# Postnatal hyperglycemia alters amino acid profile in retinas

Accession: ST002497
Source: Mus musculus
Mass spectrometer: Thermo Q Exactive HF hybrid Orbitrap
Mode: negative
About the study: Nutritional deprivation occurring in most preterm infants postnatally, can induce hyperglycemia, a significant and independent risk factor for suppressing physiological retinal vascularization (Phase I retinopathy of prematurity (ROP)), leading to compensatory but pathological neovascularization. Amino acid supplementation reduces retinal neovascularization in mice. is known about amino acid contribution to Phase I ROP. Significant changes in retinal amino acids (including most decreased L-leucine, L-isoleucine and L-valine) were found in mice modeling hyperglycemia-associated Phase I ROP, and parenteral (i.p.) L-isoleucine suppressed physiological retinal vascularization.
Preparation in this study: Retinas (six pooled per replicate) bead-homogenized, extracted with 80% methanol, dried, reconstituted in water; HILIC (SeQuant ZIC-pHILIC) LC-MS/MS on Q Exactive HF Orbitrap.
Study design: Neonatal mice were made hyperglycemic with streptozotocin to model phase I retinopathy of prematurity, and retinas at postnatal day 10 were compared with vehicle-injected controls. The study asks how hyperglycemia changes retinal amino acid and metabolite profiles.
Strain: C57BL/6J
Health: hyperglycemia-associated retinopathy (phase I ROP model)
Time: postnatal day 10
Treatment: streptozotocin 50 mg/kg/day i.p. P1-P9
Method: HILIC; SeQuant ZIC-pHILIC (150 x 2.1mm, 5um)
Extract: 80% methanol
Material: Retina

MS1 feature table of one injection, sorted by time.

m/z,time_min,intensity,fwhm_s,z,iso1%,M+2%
343.1271,11.84,2.8e4,10,-,-,-
226.2688,11.84,1.9e4,11,-,-,-
146.0236,11.84,1.8e4,238,-,-,-
306.0494,11.87,3.9e4,14,-,-,-
329.0598,11.87,1.7e4,9,-,-,-
558.0646,11.89,7.8e4,14,-,-,-
131.9461,11.89,4.1e4,11,-,-,-
279.0264,11.89,3.7e4,14,-,-,-
182.0422,11.89,2.6e4,10,-,-,-
272.0538,11.89,2.2e4,10,-,-,-
440.1109,11.89,1.9e4,7,-,-,-
320.1062,11.89,1.7e4,7,-,-,-
133.0261,11.91,1.3e5,16,-,-,-
343.0908,11.91,4.4e4,18,-,-,-
448.1335,11.91,4.4e4,10,-,-,-
142.0498,11.91,3.9e4,10,-,-,-
247.0388,11.91,3.6e4,16,-,-,-
216.0119,11.91,3.3e4,14,-,-,-
257.0444,11.91,3.0e4,16,-,-,-
358.1365,11.91,3.0e4,9,-,-,-
257.0903,11.91,2.7e4,8,-,-,-
354.0721,11.91,2.7e4,11,-,-,-
88.0538,11.91,1.9e4,18,-,-,-
299.0663,11.91,1.5e4,11,-,-,-
136.0360,11.94,5.2e4,14,-,-,-
264.1085,11.94,4.0e4,16,-,-,-
94.9625,11.94,3.7e4,33,-,-,-
222.8662,11.94,3.0e4,10,-,-,-
107.0351,11.94,2.9e4,9,-,-,-
292.0598,11.94,2.3e4,10,-,-,-
609.0889,11.94,1.7e4,7,-,-,-
470.1153,11.94,1.7e4,9,-,-,-
91.0050,11.94,1.6e4,100,-,-,-
265.0674,11.96,1.4e5,12,1,9,23
346.0551,11.96,1.2e5,16,1,17,-
300.0485,11.96,1.0e5,26,-,-,-
92.0463,11.96,8.5e4,13,-,-,-
308.0620,11.96,5.6e4,11,-,-,-
397.1140,11.96,4.6e4,10,-,-,-
290.0336,11.96,4.0e4,17,-,-,-
326.0255,11.96,3.9e4,10,-,-,-
187.9867,11.96,3.4e4,17,-,-,-
74.0120,11.96,3.1e4,16,-,-,-
170.9648,11.96,3.1e4,13,-,-,-
440.1546,11.96,2.7e4,10,-,-,-
191.0550,11.96,2.4e4,23,-,-,-
88.9868,11.96,2.2e4,23,-,-,-
206.0119,11.96,2.0e4,8,-,-,-
202.0348,11.96,1.9e4,11,-,-,-
136.0426,11.96,1.6e4,10,-,-,-
530.1518,11.96,1.6e4,9,-,-,-
324.0568,11.98,1.4e5,14,1,11,-
347.0858,11.98,9.6e4,11,1,11,-
71.0126,11.98,6.2e4,16,-,-,-
504.0774,11.98,5.8e4,10,-,-,-
186.0398,11.98,5.6e4,10,-,-,-
308.0984,11.98,5.2e4,11,-,-,-
296.0206,11.98,4.0e4,11,-,-,-
171.0463,11.98,3.5e4,8,-,-,-
309.0541,11.98,3.4e4,10,-,-,-
74.0352,11.98,3.1e4,14,-,-,-
254.0334,11.98,2.6e4,12,-,-,-
94.9965,11.98,2.6e4,20,-,-,-
321.1298,11.98,2.2e4,12,-,-,-
162.0219,11.98,1.8e4,9,-,-,-
199.0061,11.98,1.7e4,20,-,-,-
189.0395,11.98,1.7e4,19,-,-,-
354.0262,11.98,1.6e4,11,-,-,-
290.0992,11.98,1.6e4,9,-,-,-
386.0621,12.01,1.0e5,10,-,-,-
248.9832,12.01,1.0e5,12,-,-,-
369.0677,12.01,7.5e4,13,-,-,-
214.1051,12.01,4.3e4,10,-,-,-
254.0148,12.01,3.5e4,19,-,-,-
401.0250,12.01,3.1e4,12,-,-,-
278.0513,12.01,2.4e4,10,-,-,-
174.9849,12.01,2.4e4,145,-,-,-
122.0236,12.01,1.9e4,43,-,-,-
193.0229,12.01,1.6e4,22,-,-,-
343.0196,12.03,9.2e4,9,-,-,-
362.0491,12.03,8.3e4,13,-,-,-
223.0387,12.03,5.9e4,12,-,-,-
131.9468,12.03,4.8e4,8,-,-,-
194.0119,12.03,4.7e4,15,-,-,-
305.9951,12.03,4.2e4,13,-,-,-
237.1238,12.03,3.8e4,72,-,-,-
261.0724,12.03,3.8e4,11,-,-,-
77.0273,12.03,3.8e4,13,-,-,-
212.5065,12.03,2.8e4,14,-,-,-
339.0628,12.03,2.7e4,15,-,-,-
192.9873,12.03,1.9e4,15,-,-,-
72.0079,12.03,1.9e4,27,-,-,-
326.9607,12.03,1.9e4,12,-,-,-
220.9622,12.03,1.7e4,13,-,-,-
363.0332,12.06,7.0e4,12,-,-,-
174.0160,12.06,5.9e4,17,-,-,-
116.0453,12.06,5.4e4,14,-,-,-
166.0135,12.06,4.5e4,28,-,-,-
444.0674,12.06,3.6e4,10,-,-,-
177.0394,12.06,3.3e4,53,-,-,-
140.0106,12.06,3.3e4,13,-,-,-
260.0228,12.06,2.7e4,17,-,-,-
347.0379,12.06,2.5e4,10,-,-,-
104.0153,12.06,2.5e4,14,-,-,-
306.9889,12.06,2.2e4,15,-,-,-
222.8667,12.06,2.2e4,10,-,-,-
563.0750,12.06,2.1e4,16,2,55,-
152.9947,12.06,1.8e4,13,-,-,-
236.0299,12.08,8.0e4,13,-,-,-
362.0314,12.08,5.9e4,10,-,-,-
182.0118,12.08,5.1e4,15,-,-,-
429.1041,12.08,4.7e4,10,-,-,-
454.1331,12.08,3.4e4,13,-,-,-
302.0725,12.08,3.4e4,12,-,-,-
411.0906,12.08,3.2e4,10,-,-,-
104.0147,12.08,3.0e4,12,-,-,-
302.0547,12.08,2.1e4,9,-,-,-
478.0479,12.08,2.0e4,7,-,-,-
247.0929,12.08,1.9e4,19,-,-,-
146.0269,12.08,1.9e4,16,-,-,-
296.0618,12.08,1.9e4,10,-,-,-
91.0388,12.08,1.9e4,25,-,-,-
215.0449,12.08,1.8e4,13,-,-,-
448.0040,12.08,1.8e4,16,-,-,-
290.9674,12.08,1.7e4,22,-,-,-
503.9994,12.08,1.6e4,17,-,-,-
538.0844,12.10,1.3e5,10,-,-,-
162.0397,12.10,7.6e4,20,-,-,-
150.9933,12.10,5.6e4,16,-,-,-
448.0429,12.10,5.6e4,16,-,-,-
553.0479,12.10,5.5e4,9,-,-,-
307.1143,12.10,4.5e4,17,-,-,-
382.0450,12.10,3.4e4,17,-,-,-
381.0435,12.10,3.3e4,17,-,-,-
322.9223,12.10,3.1e4,14,-,-,-
217.0821,12.10,3.0e4,15,-,-,-
223.0452,12.10,2.9e4,25,-,-,-
192.0128,12.10,2.8e4,19,-,-,-
366.0496,12.10,1.9e4,15,-,-,-
302.9959,12.10,1.8e4,13,-,-,-
304.0782,12.10,1.8e4,16,-,-,-
560.0665,12.10,1.7e4,13,-,-,-
221.0659,12.10,1.6e4,23,-,-,-
341.0728,12.10,1.5e4,10,-,-,-
211.0005,12.13,6.5e4,17,-,-,-
144.0268,12.13,2.8e4,16,-,-,-
499.0607,12.13,2.1e4,14,-,-,-
401.0056,12.15,1.4e5,16,1,12,-
239.0766,12.15,1.1e5,14,-,-,-
111.0188,12.15,6.6e4,18,-,-,-
259.0220,12.15,5.9e4,14,-,-,-
563.1133,12.15,5.0e4,11,-,-,-
430.1017,12.15,3.4e4,13,-,-,-
344.1194,12.15,2.9e4,13,-,-,-
324.0256,12.15,2.7e4,16,-,-,-
149.0443,12.15,2.4e4,23,-,-,-
489.1604,12.15,1.9e4,12,-,-,-
515.0554,12.18,1.4e5,14,1,15,-
345.0101,12.18,7.8e4,15,-,-,-
514.0537,12.18,6.6e4,11,-,-,-
597.0739,12.18,4.6e4,10,-,-,-
323.1324,12.18,3.4e4,12,-,-,-
598.1407,12.18,3.4e4,13,-,-,-
280.0226,12.18,3.3e4,14,-,-,-
531.0506,12.18,3.0e4,10,-,-,-
449.1147,12.18,2.6e4,17,-,-,-
322.9261,12.18,2.5e4,12,-,-,-
518.0609,12.18,2.2e4,11,-,-,-
478.9828,12.18,2.0e4,14,-,-,-
260.0580,12.18,1.9e4,13,-,-,-
429.0578,12.20,5.7e4,14,-,-,-
243.0980,12.20,2.3e4,15,-,-,-
119.0337,12.20,2.2e4,27,-,-,-
247.0484,12.20,1.7e4,21,-,-,-
303.0349,12.22,6.8e4,17,2,25,-
533.0660,12.22,6.7e4,11,1,47,-
192.0171,12.22,3.9e4,14,-,-,-
116.9949,12.22,3.0e4,13,-,-,-
431.1039,12.22,2.4e4,18,-,-,-
487.0999,12.25,1.2e5,14,1,15,-
232.0098,12.25,6.4e4,12,-,-,-
493.0266,12.25,4.9e4,9,1,15,-
471.0653,12.25,4.5e4,11,-,-,-
296.0860,12.25,2.9e4,12,-,-,-
250.0927,12.25,2.5e4,12,-,-,-
185.0559,12.25,2.3e4,12,-,-,-
498.1243,12.25,2.2e4,11,-,-,-
399.1187,12.25,2.0e4,18,-,-,-
278.0336,12.25,1.8e4,23,-,-,-
191.9962,12.25,1.8e4,17,-,-,-
145.0500,12.25,1.6e4,17,-,-,-
91.0288,12.25,1.5e4,11,-,-,-
203.0664,12.27,1.3e5,27,1,7,-
73.0283,12.27,1.1e5,15,-,-,-
628.0565,12.27,6.1e4,15,1,23,-
196.0694,12.27,4.5e4,13,-,-,-
360.0157,12.27,1.8e4,8,-,-,-
103.0389,12.29,6.6e4,19,-,-,-
251.0031,12.29,5.4e4,16,-,-,-
328.9806,12.29,2.6e4,10,-,-,-
